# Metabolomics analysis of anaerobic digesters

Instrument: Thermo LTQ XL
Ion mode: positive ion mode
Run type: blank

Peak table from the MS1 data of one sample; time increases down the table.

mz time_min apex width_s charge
100.112 4.05 9.3e3 27 -
199.188 4.05 8.4e3 22 -
424.363 4.05 7.4e3 43 -
59.060 4.06 1.7e5 10 -
168.068 4.06 9.5e3 10 -
139.914 4.10 6.0e3 91 -
391.284 4.11 1.4e4 205 -
394.352 4.11 1.1e4 39 -
369.206 4.11 5.5e3 23 -
286.108 4.13 1.8e4 3 -
60.044 4.24 3.2e5 16 -
152.959 4.24 6.2e3 6 -
325.073 4.26 9.8e3 17 -
74.096 4.27 1.0e5 12 -
164.110 4.29 1.3e5 14 1
171.149 4.30 1.3e5 114 -
288.117 4.32 9.6e3 25 -
112.895 4.35 7.2e3 25 -
193.143 4.38 9.9e3 61 -
104.992 4.42 7.1e3 13 -
286.099 4.43 5.4e3 12 -
113.045 4.45 6.9e3 22 -
74.096 4.46 1.0e5 41 1
105.042 4.46 1.4e4 12 -
452.394 4.46 7.9e3 38 -
356.352 4.46 7.0e3 15 -
482.404 4.48 1.6e4 129 -
113.046 4.48 1.1e4 9 -
288.117 4.48 7.4e3 12 -
100.112 4.51 7.2e3 30 -
252.019 4.51 6.3e3 33 -
286.106 4.53 1.5e4 17 -
286.106 4.53 1.2e4 13 -
95.060 4.53 5.8e3 30 -
165.113 4.55 7.0e3 14 -
325.072 4.56 1.1e4 16 -
326.067 4.56 8.0e3 52 -
104.992 4.58 6.8e3 17 -
370.295 4.59 3.3e4 314 -
380.337 4.59 6.5e3 29 -
60.044 4.61 3.2e5 7 -
244.190 4.61 6.2e4 5 1
226.180 4.61 1.2e4 6 -
96.921 4.63 1.1e4 10 -
286.122 4.66 1.3e4 12 -
79.989 4.69 1.3e4 11 -
165.113 4.70 9.4e3 12 -
89.079 4.74 1.3e4 77 -
105.042 4.74 1.2e4 17 -
325.072 4.74 1.1e4 15 -
268.099 4.74 9.2e3 10 -
178.880 4.74 8.3e3 22 -
391.224 4.74 7.0e3 25 -
60.044 4.75 3.4e5 9 -
112.895 4.78 9.4e3 30 -
286.107 4.80 1.5e4 12 -
288.117 4.80 1.2e4 27 -
286.122 4.80 1.2e4 26 -
59.060 4.83 1.9e5 10 1
113.046 4.83 8.2e3 17 -
224.185 4.83 5.7e3 27 -
215.125 4.83 5.4e3 40 -
483.407 4.83 5.3e3 70 -
112.050 4.85 7.6e3 24 -
165.113 4.86 7.2e3 8 -
268.097 4.88 1.3e4 13 -
61.047 4.88 5.6e3 21 -
526.430 4.90 1.1e4 92 1
325.072 4.90 1.1e4 6 -
330.336 4.90 1.0e4 37 -
67.029 4.90 5.5e3 30 -
60.044 4.93 3.0e5 5 -
105.042 4.93 1.2e4 10 -
325.072 4.94 1.2e4 8 -
394.352 4.94 1.1e4 30 -
104.992 4.94 5.7e3 5 -
118.086 4.97 9.0e3 32 -
81.044 4.97 8.8e3 5 -
60.044 5.01 3.3e5 7 -
371.298 5.01 9.7e3 50 -
286.106 5.02 1.6e4 27 -
438.378 5.02 1.4e4 215 -
104.992 5.02 6.5e3 24 -
286.126 5.02 6.0e3 20 -
60.044 5.07 3.1e5 5 -
74.096 5.09 8.9e4 9 -
286.108 5.09 1.8e4 15 -
207.159 5.10 1.5e4 107 -
59.060 5.12 2.1e5 11 1
165.113 5.12 8.6e3 15 -
96.921 5.13 7.3e3 27 -
59.060 5.16 2.4e5 4 1
74.096 5.16 9.5e4 7 -
397.294 5.16 6.0e3 75 -
166.097 5.16 5.3e3 25 -
111.066 5.18 4.1e4 48 -
81.044 5.18 7.2e3 15 -
112.050 5.20 5.8e3 26 -
60.044 5.23 3.3e5 5 -
212.821 5.23 6.6e3 23 -
165.113 5.24 1.2e4 15 -
289.113 5.24 8.2e3 22 -
95.060 5.24 5.9e3 16 -
101.071 5.27 3.0e4 77 -
96.921 5.29 9.2e3 23 -
164.110 5.31 3.1e5 49 -
59.060 5.31 2.3e5 7 -
105.042 5.31 2.0e4 25 -
136.061 5.31 1.8e4 64 -
325.072 5.31 1.5e4 19 -
286.122 5.31 1.4e4 4 -
100.112 5.31 7.6e3 34 -
82.052 5.31 5.6e3 17 -
326.066 5.32 1.1e4 27 -
268.097 5.35 1.7e4 18 1
120.966 5.35 1.0e4 8 -
165.113 5.38 1.6e4 9 -
288.117 5.38 1.4e4 19 -
228.196 5.38 6.7e3 10 -
113.045 5.40 8.6e3 21 -
81.044 5.42 6.4e3 16 -
268.103 5.43 2.0e4 22 -
286.105 5.43 1.8e4 12 -
228.195 5.45 1.1e4 76 -
286.097 5.45 7.8e3 27 -
96.921 5.46 9.3e3 14 -
289.113 5.46 9.0e3 15 -
512.414 5.46 7.3e3 63 -
112.050 5.46 6.9e3 39 -
131.162 5.46 6.1e3 51 -
330.336 5.48 1.1e4 47 -
424.363 5.48 8.3e3 45 -
190.050 5.48 6.3e3 29 -
59.060 5.49 3.0e5 7 -
570.456 5.49 9.6e3 20 -
286.108 5.52 2.2e4 14 -
512.416 5.52 6.7e3 7 -
368.028 5.54 3.5e4 311 -
288.116 5.54 1.2e4 8 -
614.484 5.54 6.2e3 7 -
165.113 5.56 1.9e4 6 -
112.896 5.56 1.3e4 7 -
309.098 5.57 8.1e3 16 -
269.099 5.57 7.3e3 44 -
303.308 5.57 6.2e3 42 -
80.993 5.59 8.5e3 16 -
168.933 5.60 6.3e3 34 -
80.993 5.62 1.0e4 25 -
96.921 5.63 1.3e4 15 -
399.998 5.63 6.6e3 7 -
391.224 5.63 5.6e3 31 -
286.091 5.65 5.9e3 20 -
139.914 5.65 5.4e3 23 -
59.060 5.66 3.3e5 4 -
118.086 5.66 2.3e4 12 -
83.060 5.71 3.3e4 53 -
378.321 5.71 1.0e4 30 -
468.389 5.71 8.8e3 83 -
120.966 5.71 8.7e3 15 -
553.208 5.73 1.6e4 21 -
206.024 5.73 1.1e4 5 -
98.918 5.73 6.3e3 11 -
373.182 5.73 6.0e3 18 -
325.073 5.74 1.9e4 28 -
326.067 5.77 1.6e4 24 1
143.081 5.79 8.7e3 16 -
144.981 5.80 3.0e4 88 -
95.024 5.80 5.6e3 7 -
653.135 5.82 5.8e3 47 -
95.060 5.83 6.4e3 22 -
168.123 5.83 5.7e3 11 -
375.250 5.85 9.8e3 21 -
289.112 5.85 9.5e3 23 -
82.052 5.85 8.4e3 16 -
114.893 5.85 6.6e3 7 -
286.105 5.86 2.4e4 18 -
496.419 5.86 9.2e3 77 -
286.044 5.86 8.3e3 17 -
372.347 5.90 1.3e4 28 -
144.138 5.90 5.4e3 8 -
325.072 5.91 2.7e4 8 -
114.091 5.93 2.1e4 56 -
239.105 5.93 8.2e3 23 -
60.044 5.94 3.4e5 7 -
286.107 5.94 4.3e4 17 -
286.120 5.94 4.2e4 21 -
105.042 5.94 3.1e4 40 -
64.015 5.94 2.0e4 6 -
406.202 5.94 1.6e4 29 -
358.367 5.94 1.0e4 32 -
113.045 5.94 9.8e3 16 -
215.125 5.94 9.3e3 37 -
270.094 5.94 7.9e3 14 -
244.190 5.94 6.9e3 26 -
210.079 5.94 6.7e3 26 -
165.113 5.96 2.3e4 9 -
164.106 5.96 9.4e3 5 -
98.918 5.96 9.1e3 23 -
284.222 5.96 7.1e3 41 -
287.116 5.97 2.4e5 59 -
326.065 5.97 2.6e4 9 -
286.122 5.97 2.6e4 21 -
286.128 5.97 1.1e4 6 -
398.002 5.97 1.1e4 26 -
285.973 5.97 6.9e3 44 -
190.050 5.97 5.9e3 23 -
182.948 5.99 3.7e4 19 -
207.159 5.99 1.6e4 8 -
198.922 5.99 1.4e4 28 -
378.321 5.99 8.6e3 14 -
172.133 5.99 7.4e3 64 -
610.179 5.99 7.0e3 27 -
364.091 6.00 1.7e4 11 -
438.380 6.00 1.3e4 6 -
286.254 6.00 6.9e3 71 -
286.090 6.00 6.1e3 8 -
89.034 6.00 6.0e3 14 -
60.044 6.02 3.0e5 6 -
112.896 6.02 2.5e4 4 -
165.109 6.02 2.4e4 12 -
286.134 6.02 6.8e3 27 -
303.308 6.02 6.0e3 28 -
268.103 6.03 2.9e4 43 -
268.096 6.03 2.2e4 11 -
382.028 6.03 1.1e4 13 -
66.150 6.03 6.8e3 90 -
90.525 6.03 6.0e3 12 -
325.072 6.05 2.9e4 8 -
553.208 6.05 2.5e4 21 -
286.128 6.05 1.4e4 15 -
123.940 6.05 7.6e3 19 -
408.368 6.05 6.2e3 36 -
60.044 6.06 3.2e5 19 -
288.117 6.06 2.1e4 33 -
287.121 6.06 9.9e3 14 -
269.100 6.06 9.2e3 9 -
286.098 6.06 8.5e3 39 -
168.933 6.06 7.0e3 20 -
288.110 6.08 1.5e5 56 1
571.219 6.08 3.0e4 25 1
105.042 6.08 2.4e4 18 -
593.201 6.08 1.2e4 32 -
391.224 6.08 7.2e3 35 -
371.334 6.08 6.6e3 44 -
449.216 6.08 6.2e3 11 -
269.106 6.08 5.6e3 12 -
101.071 6.11 5.8e4 28 -
140.001 6.11 1.9e4 10 -
554.211 6.11 6.7e3 16 -
326.067 6.12 2.8e4 21 -
286.100 6.12 1.6e4 24 -
286.126 6.12 1.3e4 22 -
80.993 6.12 1.2e4 12 -
164.103 6.12 6.3e3 14 -
146.980 6.14 1.3e4 68 -
114.893 6.14 7.2e3 12 -
572.222 6.14 7.0e3 40 -
124.087 6.15 1.4e4 5 -
309.098 6.15 1.1e4 30 -
152.959 6.15 9.6e3 29 -
200.023 6.15 9.0e3 21 -
286.107 6.17 3.1e4 7 -
310.092 6.17 8.3e3 29 -
286.091 6.17 6.6e3 8 -
122.096 6.17 6.3e3 45 -
210.079 6.17 6.0e3 9 -
458.347 6.19 1.3e4 149 -
288.121 6.19 1.0e4 17 -
479.961 6.19 7.4e3 9 -
81.044 6.19 7.3e3 38 -
611.172 6.19 7.2e3 14 -
146.093 6.19 6.7e3 5 -
125.071 6.19 5.9e3 9 -
165.113 6.20 4.1e4 11 -
181.028 6.20 2.0e4 36 -
164.106 6.20 1.2e4 12 -
95.060 6.20 5.7e3 5 -
609.175 6.23 2.3e4 29 -
356.352 6.23 6.6e3 35 -
165.109 6.25 3.5e4 9 -
274.274 6.25 2.9e4 34 1
194.854 6.25 2.0e4 40 -
178.880 6.25 1.7e4 31 -
384.025 6.25 1.0e4 28 -
375.251 6.25 7.8e3 20 -
81.520 6.25 7.7e3 6 -
100.112 6.25 7.4e3 21 -
104.992 6.26 1.1e5 5 -
120.966 6.26 5.2e4 17 -
166.974 6.26 2.6e4 6 -
288.117 6.26 1.5e4 15 -
306.263 6.26 1.2e4 43 -
328.320 6.26 1.1e4 19 -
98.918 6.26 9.7e3 11 -
264.952 6.26 5.6e3 13 -
268.097 6.28 2.2e4 17 -
114.892 6.28 1.4e4 22 -
59.059 6.28 1.2e4 22 -
146.093 6.28 7.1e3 6 -
112.895 6.29 6.3e4 22 -
325.073 6.29 3.4e4 18 -
458.637 6.29 5.7e3 9 -
165.109 6.31 5.3e4 4 -
80.947 6.31 1.2e4 9 -
80.993 6.31 6.0e3 17 -
326.068 6.32 2.1e4 19 -
382.028 6.32 2.0e4 19 -
398.002 6.32 2.0e4 37 -
123.940 6.32 8.8e3 17 -
153.063 6.32 8.4e3 18 -
98.919 6.32 7.2e3 19 -
344.315 6.32 6.9e3 50 -
69.044 6.32 5.6e3 19 -
101.071 6.34 1.0e5 14 -
96.921 6.34 3.7e4 26 -
330.336 6.34 1.7e4 18 -
139.914 6.34 9.3e3 27 -
415.324 6.34 6.7e3 30 -
81.988 6.35 2.3e4 9 -
164.106 6.35 2.1e4 14 -
164.103 6.35 7.8e3 13 -
286.099 6.35 6.2e3 7 -
88.075 6.37 3.3e5 19 -
399.999 6.37 1.0e4 22 -
79.990 6.37 8.3e3 12 -
570.456 6.37 6.2e3 12 -
366.054 6.38 5.6e3 21 -
114.893 6.40 7.3e3 16 -
130.159 6.42 1.2e5 25 -
124.086 6.42 2.5e4 31 -
242.284 6.42 2.5e4 36 -
60.044 6.43 2.5e5 7 -
371.298 6.43 6.2e3 14 -
228.195 6.43 6.2e3 5 -
80.948 6.45 8.8e3 11 -
231.124 6.45 5.9e3 11 -
79.029 6.46 7.0e3 25 -
112.050 6.48 5.9e3 19 -
435.250 6.48 5.3e3 26 -
123.940 6.49 6.3e3 11 -
165.109 6.51 5.9e4 12 -
164.106 6.51 2.3e4 10 -
325.072 6.51 1.6e4 6 -
482.407 6.51 7.0e3 11 1
217.104 6.51 5.8e3 28 -
136.939 6.52 1.4e4 8 -
303.308 6.52 5.8e3 12 -
438.380 6.54 7.7e3 7 -
512.414 6.54 5.8e3 19 -
101.071 6.56 1.9e5 11 -
111.066 6.56 4.8e4 60 -
120.966 6.56 2.5e4 9 -
186.995 6.56 8.2e3 38 -
452.394 6.56 6.1e3 23 -
193.143 6.57 6.9e3 12 -
388.342 6.59 5.6e3 35 -
81.044 6.60 8.9e3 9 -
202.969 6.60 6.0e3 14 -
82.052 6.62 7.2e3 14 -
344.227 6.62 6.2e3 22 -
166.097 6.62 5.5e3 41 -
123.091 6.63 8.4e4 18 -
325.072 6.63 1.3e4 13 -
300.201 6.63 5.7e3 19 -
60.044 6.65 3.0e5 14 -
88.075 6.66 2.8e5 10 -
424.363 6.66 6.6e3 59 -
146.099 6.66 6.4e3 12 -
79.989 6.68 2.8e5 10 -
213.113 6.68 6.6e3 38 -
261.131 6.69 6.4e3 6 -
101.070 6.71 2.4e5 7 -
164.140 6.71 6.0e3 32 -
60.044 6.72 3.2e5 10 -
388.254 6.72 5.8e3 27 -
69.044 6.72 5.5e3 5 -
452.394 6.72 5.4e3 6 -
95.060 6.74 6.2e3 27 -
105.042 6.74 6.0e3 7 -
168.068 6.74 5.5e3 5 -
225.135 6.76 9.2e3 9 -
326.378 6.77 1.7e4 12 -
79.989 6.79 2.5e5 5 -
407.205 6.79 5.2e4 24 1
553.208 6.79 5.8e3 10 -
406.202 6.83 2.2e5 20 -
123.091 6.83 1.1e5 15 1
286.108 6.83 1.4e4 6 -
101.071 6.85 3.0e5 7 -
287.116 6.85 8.5e4 8 -
117.113 6.85 1.8e4 16 -
325.073 6.85 1.0e4 6 -
83.060 6.85 6.5e3 6 -
114.091 6.86 1.9e4 23 -
345.169 6.86 6.2e3 26 -
79.989 6.88 2.7e5 14 -
64.015 6.88 2.6e5 17 -
356.352 6.88 4.3e4 21 1
274.237 6.88 2.2e4 22 -
396.173 6.88 8.7e3 30 -
